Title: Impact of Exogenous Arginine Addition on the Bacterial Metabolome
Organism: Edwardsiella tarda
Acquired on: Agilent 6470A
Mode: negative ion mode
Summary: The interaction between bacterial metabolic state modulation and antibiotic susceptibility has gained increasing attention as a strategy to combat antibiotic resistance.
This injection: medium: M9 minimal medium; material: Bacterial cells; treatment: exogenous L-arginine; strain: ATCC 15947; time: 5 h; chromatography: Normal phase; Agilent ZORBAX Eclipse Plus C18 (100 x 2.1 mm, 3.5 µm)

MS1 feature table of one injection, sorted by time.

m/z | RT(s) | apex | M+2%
226.965 | 502 | 1.5e6 | -
424.264 | 502 | 4.4e5 | -
271.227 | 503 | 4.2e5 | -
113.007 | 504 | 6.6e5 | -
112.963 | 504 | 5.4e5 | -
496.267 | 504 | 7.7e5 | -
559.314 | 504 | 4.8e5 | -
112.990 | 505 | 5.5e5 | -
607.185 | 505 | 5.4e5 | -
106.062 | 506 | 2.8e6 | -
106.065 | 506 | 2.2e6 | -
522.283 | 506 | 6.6e5 | -
832.172 | 506 | 5.9e5 | -
900.161 | 506 | 3.2e5 | -
696.196 | 507 | 2.8e6 | -
764.185 | 507 | 1.5e6 | -
554.273 | 507 | 9.5e5 | -
622.191 | 507 | 8.9e5 | -
477.297 | 507 | 5.3e5 | -
576.185 | 507 | 4.0e5 | -
618.180 | 507 | 4.8e5 | -
492.434 | 507 | 4.0e5 | -
690.179 | 507 | 3.7e5 | -
482.204 | 508 | 3.0e6 | 29
554.203 | 508 | 1.3e6 | -
436.255 | 508 | 6.9e5 | -
596.283 | 508 | 6.8e5 | -
423.680 | 508 | 5.8e5 | -
564.165 | 508 | 3.9e5 | -
106.312 | 508 | 2.3e6 | -
196.037 | 508 | 2.3e6 | -
939.471 | 508 | 1.7e6 | -
564.257 | 508 | 1.1e6 | -
578.179 | 508 | 9.7e5 | -
1007.458 | 508 | 8.6e5 | -
1274.756 | 508 | 8.1e5 | -
123.058 | 508 | 7.0e5 | -
224.788 | 508 | 5.8e5 | -
140.010 | 508 | 4.7e5 | -
1296.738 | 508 | 4.5e5 | -
558.213 | 508 | 3.6e5 | -
426.874 | 509 | 2.9e6 | -
421.644 | 509 | 2.7e6 | -
214.048 | 509 | 1.6e6 | -
509.223 | 509 | 1.1e6 | -
424.822 | 509 | 9.4e5 | -
106.315 | 509 | 6.4e5 | -
109.242 | 509 | 5.0e5 | -
522.177 | 509 | 4.2e5 | -
508.198 | 509 | 4.0e5 | -
466.256 | 509 | 3.2e5 | -
447.417 | 509 | 1.4e6 | -
453.136 | 509 | 1.4e6 | -
482.250 | 509 | 9.6e5 | -
1300.771 | 509 | 8.9e5 | -
427.888 | 509 | 5.4e5 | -
1322.754 | 509 | 5.1e5 | -
498.282 | 509 | 4.3e5 | -
454.147 | 509 | 4.1e5 | -
438.262 | 510 | 2.2e6 | -
965.487 | 510 | 1.4e6 | -
535.240 | 510 | 7.3e5 | -
1033.475 | 510 | 6.6e5 | -
224.793 | 510 | 6.0e5 | -
1326.786 | 510 | 5.9e5 | -
112.819 | 510 | 5.6e5 | -
106.067 | 510 | 5.4e5 | -
445.214 | 510 | 3.9e5 | -
565.261 | 510 | 3.2e5 | -
923.515 | 510 | 2.3e6 | 18
112.816 | 510 | 1.8e6 | -
479.240 | 510 | 9.8e5 | -
580.220 | 510 | 9.7e5 | -
991.502 | 510 | 7.0e5 | -
604.196 | 510 | 6.3e5 | -
716.194 | 510 | 4.4e5 | -
183.003 | 510 | 3.5e5 | -
508.220 | 511 | 1.8e6 | -
424.274 | 511 | 1.8e6 | -
508.267 | 511 | 1.4e6 | -
492.269 | 511 | 6.6e5 | -
790.200 | 511 | 5.9e5 | -
529.303 | 511 | 5.9e5 | -
115.942 | 511 | 5.5e5 | -
510.218 | 511 | 5.1e5 | -
129.562 | 511 | 5.1e5 | -
576.208 | 511 | 4.5e5 | -
858.187 | 511 | 4.4e5 | -
722.213 | 512 | 1.5e6 | -
648.207 | 512 | 7.5e5 | -
239.059 | 512 | 6.9e5 | -
449.043 | 512 | 6.1e5 | -
563.309 | 512 | 4.9e5 | -
113.810 | 512 | 4.3e5 | -
524.298 | 512 | 3.8e5 | -
644.195 | 512 | 3.2e5 | -
223.027 | 512 | 7.6e5 | -
523.228 | 513 | 1.4e6 | -
543.320 | 513 | 1.3e6 | -
538.278 | 513 | 5.9e5 | -
